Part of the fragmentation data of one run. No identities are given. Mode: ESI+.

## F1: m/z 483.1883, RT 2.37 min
strong (>30%): 483.1842
medium (5-30%): 104.0170 158.9967 171.0784 231.0352 275.8694 292.0317 303.0747 313.9531 315.1191 316.0867 327.0667 327.1924 328.9427 333.0961 351.1194 368.8315 376.1246 420.4960 421.0755 445.0297 481.1615

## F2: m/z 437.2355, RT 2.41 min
strong (>30%): 437.2313
medium (5-30%): 201.0065 211.0928 219.0819 235.1056 243.0534 288.9192 290.1084 295.0913 314.8971 315.1265 383.1659 388.0177 391.0646 410.9235 415.8683 430.0481 432.0261 435.1850
weak (<5%): 345.2388 385.0007 428.9635

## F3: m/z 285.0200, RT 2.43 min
strong (>30%): 156.0110 285.0219
medium (5-30%): 92.0457 92.9985 108.0433 108.0613 127.0758 154.0568 165.9942 175.1055 207.0273 209.0272 209.1059 219.0774 231.1000 247.0878 251.0097 258.1652 260.9911 263.0664 273.0855 283.1508

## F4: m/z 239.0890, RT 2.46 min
strong (>30%): 239.0878
medium (5-30%): 121.0606 125.0936 135.0448 159.9842 163.0070 177.0625 177.1076 203.0708
weak (<5%): 84.0810

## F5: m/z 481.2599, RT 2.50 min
strong (>30%): 481.2608
medium (5-30%): 108.0424 137.0595 186.0468 193.0061 284.7808 301.0251 307.0003 307.0606 358.9858 375.9977 377.0104 405.1189
weak (<5%): 243.0566 259.0886 271.0455 283.1565 363.0658 367.2039 420.8647 434.9817 475.1048

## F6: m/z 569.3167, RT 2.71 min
strong (>30%): 569.3138
medium (5-30%): 517.0436
weak (<5%): 127.0585 132.9901 183.0473 225.0798 249.1081 251.0753 291.0321 324.0411 357.0933 372.1014 386.0076 414.6803 425.0107 440.9572 477.0827 484.0175 494.5211 508.1349 527.0919 539.1105

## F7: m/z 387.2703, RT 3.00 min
strong (>30%): 205.1322
medium (5-30%): 165.0559 178.1203 189.0642 199.0685 203.0323 207.0157 223.1301 249.0660 253.0135 269.1442 271.0047 272.9507 285.0965 310.0803 331.9348 339.1064 340.0183 348.0592 355.0078 384.7084 385.2299

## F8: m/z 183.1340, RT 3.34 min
strong (>30%): 183.1335
medium (5-30%): 84.9609 85.0660 119.9645 126.0777 156.1370 159.9677 174.9869

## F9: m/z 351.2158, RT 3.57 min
strong (>30%): 351.2125
medium (5-30%): 138.9895 155.1091 195.0203 267.0384 277.0948 279.1011 279.9291 280.1487 285.1695 290.2265 333.2005 349.1171 349.1436 349.2028
weak (<5%): 228.8743 271.1467 286.0367 299.0114 309.1169 333.9156

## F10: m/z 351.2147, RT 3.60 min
strong (>30%): 351.2166
medium (5-30%): 109.0616 161.0945 165.0048 176.9786 193.9417 204.9869 207.9882 211.1485 214.1339 246.9191 246.9935 250.9438 268.9581 272.9936 284.9828 311.0648 331.9587 333.2148 339.1367 339.7684 349.2021

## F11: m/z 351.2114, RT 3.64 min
strong (>30%): 351.2120
medium (5-30%): 168.9128 177.1342 184.9519 186.9231 192.0369 192.8870 207.1492 208.0213 229.2045 235.0463 235.0844 235.9153 251.1207 255.0913 273.0079 290.1962 313.9742 329.9513 349.1589
weak (<5%): 257.1931 328.8408

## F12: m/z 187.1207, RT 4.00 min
strong (>30%): 187.1235
medium (5-30%): 95.0744 146.9913 159.9702 163.0296 163.1187 181.9445
weak (<5%): 163.9414 184.0128
